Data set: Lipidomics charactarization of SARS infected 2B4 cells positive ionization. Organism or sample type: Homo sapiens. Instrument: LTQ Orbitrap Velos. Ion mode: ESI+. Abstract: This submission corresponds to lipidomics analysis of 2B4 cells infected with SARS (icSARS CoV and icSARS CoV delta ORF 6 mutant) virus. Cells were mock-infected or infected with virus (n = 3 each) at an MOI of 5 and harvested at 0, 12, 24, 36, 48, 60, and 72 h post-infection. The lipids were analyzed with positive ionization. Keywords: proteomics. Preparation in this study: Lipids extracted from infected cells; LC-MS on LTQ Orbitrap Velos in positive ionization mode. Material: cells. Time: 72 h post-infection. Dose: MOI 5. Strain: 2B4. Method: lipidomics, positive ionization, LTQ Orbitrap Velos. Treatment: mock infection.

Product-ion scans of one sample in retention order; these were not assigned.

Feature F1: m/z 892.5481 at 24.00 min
strong (>30%): 184.0723 219.1004 259.1676
medium (5-30%): 152.0115 163.0380 199.7921 202.0421 208.1543 258.1906 266.0370 285.2846 286.8332 297.1938 315.1759 402.3976 415.1717 429.1841 442.7608 448.8463 541.3032 580.1932 612.4897

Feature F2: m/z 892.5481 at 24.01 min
strong (>30%): 545.2969 707.4140 745.4493 763.4080 801.4972 819.4961 857.5526
medium (5-30%): 489.2656 527.3112 541.3143 583.3846 597.3508 601.3933 639.4648 651.2360 689.4070 706.7700 832.6365 874.6125 875.5972
weak (<5%): 471.2607 818.8193

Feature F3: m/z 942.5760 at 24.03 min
strong (>30%): 924.6013
medium (5-30%): 623.5840 682.5852 879.6658 882.2393 882.9415 898.6077 906.6865 907.6880 917.2899 925.4772 927.7288
weak (<5%): 387.7442 467.4325 509.5789 602.4850 734.5902 793.5433 801.7491 857.6695 896.6631 926.2145

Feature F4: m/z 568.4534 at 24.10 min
strong (>30%): 195.0891 281.1079 568.4597
medium (5-30%): 167.0616 298.2619 332.2751 358.1741 550.4344 551.4537
weak (<5%): 138.9885 149.1422 151.0636 237.0801 270.2430 284.2495 314.2635 340.1804 411.3683 498.4204 512.2921 520.4387 524.4474

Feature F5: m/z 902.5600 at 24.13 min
strong (>30%): 884.7068
medium (5-30%): 184.0852 471.3519 508.4581 642.6942 685.4681 858.7217 866.7072 867.6329 885.7217
weak (<5%): 357.3103 603.6636 634.3527 635.8162 690.4534 740.5753 744.7063 768.4316 802.7738 843.5804 847.5562 877.5466

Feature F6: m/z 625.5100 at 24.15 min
strong (>30%): 337.1702 338.1764
medium (5-30%): 140.9697 281.1081 282.0920 313.2653 314.2415 315.2271 339.2585 341.2701 368.2404 607.4771
weak (<5%): 129.0020 171.0565 173.0884 237.1011 239.1613 293.1545 332.3111 367.2350 369.2477 569.3547

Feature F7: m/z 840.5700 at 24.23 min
strong (>30%): 655.5963 822.5975
medium (5-30%): 184.0179 804.6034 823.5540
weak (<5%): 449.3479 508.3621 549.5802 600.4328 641.5990 653.7073 654.5921 656.4736 699.6147 805.6227 821.7811

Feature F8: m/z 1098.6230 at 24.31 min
strong (>30%): 549.3538 833.4843 857.4904
medium (5-30%): 289.1519 573.3170 741.3789 793.3724 909.5388 983.6137 1081.6411
weak (<5%): 265.1570 609.3362 759.4324 777.5714 834.2537 965.6347

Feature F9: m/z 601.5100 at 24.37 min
strong (>30%): 313.2650 314.2498 315.2546
medium (5-30%): 270.1963
weak (<5%): 203.1237 204.1351 269.2003 271.2090 344.2357 583.4648

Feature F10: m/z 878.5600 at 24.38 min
strong (>30%): 860.5996
medium (5-30%): 184.0068 510.5016 594.4090 599.5516 640.4695 693.5245 712.4055 749.4534 842.6866 861.5817
weak (<5%): 287.0231 600.5810 605.5970 618.4708 731.5370 787.5266 822.6336 824.6944 834.7348 843.7000 844.6843

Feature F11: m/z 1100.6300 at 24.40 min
strong (>30%): 834.4636 835.4929 859.4974
medium (5-30%): 289.1920 290.1539 549.3794 550.3225 551.3415 573.3829 574.3329 575.3329 795.4080 833.4968 857.6102 858.5084 911.5421 985.6143 1083.6210
weak (<5%): 610.3683 742.5728 794.5117 967.6127

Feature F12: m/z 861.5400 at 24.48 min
strong (>30%): 600.5433 601.5322 843.6157
medium (5-30%): 183.9968 508.3884 509.4059 599.5299 825.6192
weak (<5%): 270.2040 313.3090 314.2580 315.3141 343.3294 344.3007 523.2877 537.4577 609.4071 619.6754 647.5051 676.6728 832.5751 844.7586

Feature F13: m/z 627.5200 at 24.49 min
strong (>30%): 339.3123 340.2973 341.3092
medium (5-30%): 203.1569 269.2203 270.2107
weak (<5%): 157.0741 171.0836 173.1284 185.1283 199.1380 201.1492 204.1469 271.1990 313.2747 314.2834 343.2548 344.3378 369.3030 370.2917 394.3123 609.4744

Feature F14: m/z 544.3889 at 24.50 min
strong (>30%): 487.3360 488.2933 509.4179 526.3865 527.3453
medium (5-30%): 184.0414 270.2112 285.1511 288.3337 304.1854 316.2819 355.3564 383.2292 401.2014 446.2820 457.2989 485.3304 497.3251 498.3988 508.3871 512.4152 525.4889

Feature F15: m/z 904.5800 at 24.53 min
strong (>30%): 286.8945 886.6306
medium (5-30%): 184.0525 644.5576 646.6002 738.5975 868.6384 887.6784
weak (<5%): 599.5073 635.3524 639.4197 648.5797 708.7699 719.7150 745.6082 806.2101 813.6080 844.7842 850.6140 860.6447 875.6475 876.4951

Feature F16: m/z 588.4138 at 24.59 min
strong (>30%): 132.0856
medium (5-30%): 532.3306 570.4570 571.3687
weak (<5%): 313.3086 392.3851 425.3696 476.3599 552.3611 553.3979 569.6140

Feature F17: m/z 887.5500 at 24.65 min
strong (>30%): 627.5447
medium (5-30%): 625.5114 626.5598 869.5887
weak (<5%): 313.2921 369.2254 370.3069 371.2718 851.5984

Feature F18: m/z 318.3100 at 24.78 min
strong (>30%): 93.0367 300.2370
medium (5-30%): 75.0502 94.1305 107.1164 119.0355 241.2962 282.3023 283.1418 301.1697
weak (<5%): 76.0538 85.0522 106.1008 108.1451 208.9492 226.1888 240.1671 248.0828 262.1639 272.2712 298.3557 299.2910

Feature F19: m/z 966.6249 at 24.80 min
strong (>30%): 639.4374 785.6146 803.4498 841.5690 859.5270 897.6298 931.6328
medium (5-30%): 259.1030 545.3386 637.4279 691.3786 747.4006 763.5345 781.4416 801.4819 819.4791 837.5664 875.6210 903.6470 915.5754 948.6902
weak (<5%): 583.5042

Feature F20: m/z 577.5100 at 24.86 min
strong (>30%): 239.1845 265.2211 321.2608 503.4767 559.4340
medium (5-30%): 135.0359 149.0711 237.1831 238.1843 247.1919 264.2342 266.2655 267.2180 313.2547 314.2401 315.2654 320.3049 341.2892 419.2278 475.2980 521.3778 560.4011

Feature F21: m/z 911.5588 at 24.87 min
strong (>30%): 184.0724 233.1521 259.1680 283.0170 369.2766 911.5453
medium (5-30%): 270.1716 284.0214 285.0230 313.2511 333.3881 339.2906 651.5316
weak (<5%): 139.8721 189.8282 600.4605 631.2062 809.5975

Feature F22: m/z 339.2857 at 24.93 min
strong (>30%): 247.1897 265.2004 282.1204 283.1254 321.2337 323.1635
medium (5-30%): 81.0978 83.1018 95.1017 97.0805 109.0580 111.0786 121.0601 123.1282 135.0401 149.0849 163.0671 174.0509 281.1015 303.2555 311.2003 324.1851

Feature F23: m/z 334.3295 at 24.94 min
strong (>30%): 317.2693
medium (5-30%): 224.1437 238.1574 250.1509 252.1368 264.1527 278.2256 299.2565 316.2840
weak (<5%): 123.0741 151.1040 170.1725 184.1554 196.2318 198.1989 210.1428 212.2459 226.1698 233.2575 236.2591 240.2049 261.1547

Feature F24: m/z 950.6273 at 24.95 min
strong (>30%): 890.7912 932.6370 933.7572 950.6362
medium (5-30%): 235.1183 363.1520 417.4288 419.2638 475.3340 476.5226 690.5720 708.4941 765.4786 803.6000 807.5342 821.5212 894.5917 897.6319 904.7407 914.6464 915.6454 937.2402

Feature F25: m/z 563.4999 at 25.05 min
strong (>30%): 251.1841 563.5077
medium (5-30%): 135.0473 225.1560 233.1769 239.1770 265.2084 307.2130 489.4685 507.3481 545.3939
weak (<5%): 121.0393 123.0217 137.0615 149.0739 151.0657 237.1796 253.2663 313.2647 321.2653 419.2587 475.3678

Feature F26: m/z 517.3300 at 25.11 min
strong (>30%): 404.2047 405.2075 461.2708
medium (5-30%): 348.1420 349.1445 403.2004 460.2672
weak (<5%): 347.1391 517.3328

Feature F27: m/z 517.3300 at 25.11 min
strong (>30%): 460.3113 461.2729
medium (5-30%): 404.2331 459.3703
weak (<5%): 403.2454 405.2253

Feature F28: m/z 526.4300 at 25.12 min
strong (>30%): 270.2784 271.2817 507.4229 526.4360
medium (5-30%): 195.1375 196.1408 282.1775 508.4257
weak (<5%): 272.2850 281.1739 342.2265 343.2299

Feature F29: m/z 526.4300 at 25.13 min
strong (>30%): 507.5769
medium (5-30%): 508.5500
weak (<5%): 195.2033 196.2208 281.2471 282.2526

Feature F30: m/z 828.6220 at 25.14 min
strong (>30%): 314.2830
medium (5-30%): 629.5737 810.5726
weak (<5%): 183.9893 296.2477 643.6599

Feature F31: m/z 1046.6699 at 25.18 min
strong (>30%): 1011.6876 1028.8198
medium (5-30%): 253.1856 286.2249 298.2790 339.2347 562.4659 610.3284 665.4171 712.6696 786.8812 861.4887 877.0991 917.5733 965.5386 966.9267 981.7802 986.6874 990.6429 1002.9396 1003.7385 1029.5789

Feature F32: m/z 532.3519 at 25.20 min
strong (>30%): 475.2878 476.2988
medium (5-30%): 420.2739 474.2724 497.3618 513.5054 514.3719 515.3714
weak (<5%): 291.2528 391.3740 410.3627 411.2685 418.2257 419.3152 473.3653 477.3673 523.5869

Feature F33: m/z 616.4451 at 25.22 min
strong (>30%): 328.3176 341.2353 515.4370 581.4198 597.8090 598.4839 599.4165 607.5671
medium (5-30%): 288.2824 298.3012 314.2858 327.3229 329.3192 340.3235 342.3117 453.4674 529.4734 560.3948 570.3400 573.4203 579.4877 580.4753

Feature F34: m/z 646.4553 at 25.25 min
strong (>30%): 132.0793 590.4078 628.4710 629.4014
medium (5-30%): 184.0444 411.3713 424.3101 437.4698 505.3403 515.4005 534.2487 547.4809 566.2552 573.5300 586.4468 591.4586 610.7296 611.4495 616.3381 619.1224 627.6353 637.7507

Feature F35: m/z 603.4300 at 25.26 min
strong (>30%): 265.2049 345.2647 346.2519
medium (5-30%): 149.1226 161.0728 163.1500 175.2070 189.0602 239.2128 240.1725 272.2173 289.2594 290.2228 313.2319 314.3242 319.3027 347.2207 528.6182 529.5317 547.5344 585.4516 586.4327

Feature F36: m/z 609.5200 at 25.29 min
strong (>30%): 225.1482 281.1855 355.0274 553.3257 591.4083 592.3539
medium (5-30%): 141.0270 155.0513 169.1200 183.0504 239.1697 263.2312 293.1917 311.2473 339.9853 341.0552 367.2496 369.2255 535.1941 554.3730 573.3993 574.2916

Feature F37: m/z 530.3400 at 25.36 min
strong (>30%): 122.0707 418.2200 474.2827
medium (5-30%): 123.0740 211.0519 267.1152 270.2762 300.9062 361.1517 362.1574 409.2935 417.2184 473.2785
weak (<5%): 107.1343 132.1289 140.1260 182.2219 212.0522 268.1148 351.9522 456.2831 456.3280

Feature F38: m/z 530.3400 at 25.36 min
strong (>30%): 473.2803 474.2991 513.3275
medium (5-30%): 122.0378 270.2159 389.3650 408.2878 409.2908 417.2131 511.4261 512.4112
weak (<5%): 267.1686 271.2090 418.2397 456.2747 475.3640 514.0422

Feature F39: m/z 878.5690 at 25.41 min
strong (>30%): 568.3555 860.5847
medium (5-30%): 184.0151 510.4352 550.2978 570.4062 693.6254 712.1884 834.7186 842.7281 861.5029 863.1689
weak (<5%): 578.5944 594.4953 605.7006 637.1506 736.5836 791.6392 805.4955 806.5516 819.7224 843.7035

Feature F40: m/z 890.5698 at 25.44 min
strong (>30%): 872.7032
medium (5-30%): 505.3122 506.3054 548.6285 609.6608 628.5989 630.5950 631.5607 705.6102 761.4403 799.5249 834.6268 854.6763 855.5561 873.5148
weak (<5%): 283.0582 566.5577 629.6052 817.4795 836.7147 861.5984 874.1821

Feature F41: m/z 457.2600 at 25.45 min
strong (>30%): 301.1783 357.2403 383.1830 401.2227
medium (5-30%): 101.0229 245.1160 273.1470 327.1208 341.1729 345.1592 439.2458
weak (<5%): 137.0951 217.0845 233.1519 270.2770 285.1122 299.1268 315.2293 339.2314 355.1886 356.2324 397.2325

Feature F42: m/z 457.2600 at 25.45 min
strong (>30%): 357.2408 401.1905 439.2349
medium (5-30%): 301.1530 345.1026
weak (<5%): 355.2122 371.2477 373.1843 383.1703 397.2566 401.8641

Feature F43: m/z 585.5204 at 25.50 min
strong (>30%): 269.2057 297.1481
medium (5-30%): 131.0437 157.0231 159.0795 171.0580 185.0871 187.1195 201.1202 203.1355 213.1311 225.1697 241.1513 271.2297 281.2308 287.2261 298.1742 299.2622 343.2719 353.3150 529.3377 567.4421

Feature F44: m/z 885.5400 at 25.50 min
strong (>30%): 184.0724 283.0173 341.2449 341.3025
medium (5-30%): 135.0777 177.0840 185.0753 195.1723 230.0103 267.2078 284.0229 285.2187 328.7869 339.2899 385.6940 515.4417 532.3306 574.1429 581.0350 625.5178 755.9680
weak (<5%): 160.8816

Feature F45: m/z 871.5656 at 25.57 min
strong (>30%): 184.0723 283.0174
medium (5-30%): 163.0813 177.1162 227.2124 233.1524 249.7365 258.1056 259.3146 269.2253 288.1809 313.2532 403.1985 419.2560 589.5142 600.3049 605.5101 611.5417 633.7309 641.9634 814.0958 866.2973

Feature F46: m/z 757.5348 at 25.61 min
strong (>30%): 184.0726 339.2876
medium (5-30%): 142.8838 155.0096 171.9909 185.0755 195.0032 265.2524 310.0879 398.3362 409.4770 603.5226 607.7408 660.2604 661.7809
weak (<5%): 179.1115 227.2688 252.9039 498.4910

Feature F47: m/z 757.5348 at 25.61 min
strong (>30%): 339.2405 603.5278 739.6100
medium (5-30%): 183.9951 265.2313 419.2437 616.5774 683.5919 740.5358 757.5388
weak (<5%): 185.0755 281.1100 365.3595 585.3942 617.6189 659.5358 665.4855 701.4457 721.5407 722.5621 727.4439 748.7228

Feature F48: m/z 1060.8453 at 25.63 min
strong (>30%): 268.2163 286.2336 339.2296
medium (5-30%): 722.5306 1042.8180
weak (<5%): 739.5734

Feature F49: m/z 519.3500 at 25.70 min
strong (>30%): 462.2897
medium (5-30%): 444.3060 461.4032 463.2117 500.3386
weak (<5%): 388.2264 406.2364 443.3091 445.2970 501.3322

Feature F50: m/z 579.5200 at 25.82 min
strong (>30%): 239.1734 240.1783 265.2103 266.1959 267.1761 322.2466
medium (5-30%): 123.0252 135.0371 137.0661 149.0433 151.0575 165.1055 241.1697 247.1934 248.1743 249.1845 321.2416 323.2634 504.5080 505.4987 523.3938 561.4533

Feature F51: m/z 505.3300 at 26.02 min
strong (>30%): 348.1782 349.1814 392.2043 393.2071 469.2585
medium (5-30%): 291.1134 292.1162 293.1190 347.1762 387.2329 391.2001 405.2439 433.2819 443.2939 448.2710 449.2709 505.3293
weak (<5%): 151.1121 365.3153 386.2298 399.1834 404.2434

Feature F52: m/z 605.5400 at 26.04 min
strong (>30%): 265.2283 266.2130 605.5457
medium (5-30%): 135.0491 149.0862 247.2096 248.2109 267.1865 321.2577 322.2579 323.2433 530.5176 531.5186 549.4802
weak (<5%): 136.0590 137.0581 150.1272 151.0903 163.1042 165.1249 249.2164 548.5398

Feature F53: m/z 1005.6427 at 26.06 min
strong (>30%): 447.2739 503.3062
medium (5-30%): 347.2218 391.2487 987.7023
weak (<5%): 291.0743 650.3450 931.7656 961.8063 969.7246 970.7730 973.0758 973.8534

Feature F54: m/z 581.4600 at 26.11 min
strong (>30%): 270.2780 271.2813 581.4584
medium (5-30%): 563.4474
weak (<5%): 141.0540 237.1111 281.1367 337.1996 338.2033 371.0448 562.4441

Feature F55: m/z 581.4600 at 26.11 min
strong (>30%): 270.2938 271.2779
medium (5-30%): 337.2182 562.5210 563.5189
weak (<5%): 338.2116 371.0500 525.3531

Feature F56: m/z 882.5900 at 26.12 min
strong (>30%): 622.5140 864.5891
medium (5-30%): 183.9968 283.0285 286.9757 571.3750 572.4362 600.5765 603.5861 623.5496 669.6862 822.6359 846.6702 854.5804 865.6982
weak (<5%): 506.4389 508.4930 512.4293 522.4234 621.5563 687.5633 697.5129

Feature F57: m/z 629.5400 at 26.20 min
strong (>30%): 341.3068 342.2741 343.2793
medium (5-30%): 269.2030 270.1991
weak (<5%): 203.1302 204.1382 271.1915 340.3822 344.2285 396.2900 629.5432

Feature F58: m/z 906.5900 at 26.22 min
strong (>30%): 888.6235 889.6207
medium (5-30%): 184.0861 621.5093 622.5353 623.6210 624.4818 627.5994 638.5650 646.6834 651.6847 765.5995 834.6804 850.6416 870.7631 874.6714 877.6018
weak (<5%): 534.5242 721.5743 815.6458 846.4373 878.4570

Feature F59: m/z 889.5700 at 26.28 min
strong (>30%): 628.5652 629.5745
medium (5-30%): 343.2432 627.5822 871.5918
weak (<5%): 270.2560 341.2777 342.2802 344.3078 630.2750 860.6143 872.5997

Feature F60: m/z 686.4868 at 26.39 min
strong (>30%): 228.1494 669.4958
medium (5-30%): 175.0837 193.1045 347.1473 403.2180 459.2912 613.4397
weak (<5%): 211.1227 427.2565 630.5160 668.4361

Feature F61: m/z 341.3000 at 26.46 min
strong (>30%): 267.2460 284.1745 285.2109 341.3033
medium (5-30%): 81.1055 83.0994 95.0852 97.1148 109.1113 111.0988 123.1031 137.0885 151.1192 164.0962 165.1392 177.1129 248.2354 249.2543 265.2508 266.2549 323.2523
weak (<5%): 247.2411

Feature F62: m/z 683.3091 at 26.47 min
strong (>30%): 184.0725 315.2273
medium (5-30%): 185.0764 233.1486 255.1463 264.2674 265.2694 303.2274 333.2386 351.2042 385.3080 594.9304
weak (<5%): 114.1373 150.9010 212.8873 282.7057 304.7595 313.8877 500.6705 502.0133 627.4877

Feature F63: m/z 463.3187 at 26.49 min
strong (>30%): 407.2483 445.3524
medium (5-30%): 196.9803 290.2586 337.1275 341.3111 389.2839 390.2288 417.3235 425.2887 427.3499 435.3135 444.3314 446.3011 448.2906
weak (<5%): 225.0803 267.2773 289.1796 334.2443 351.2831
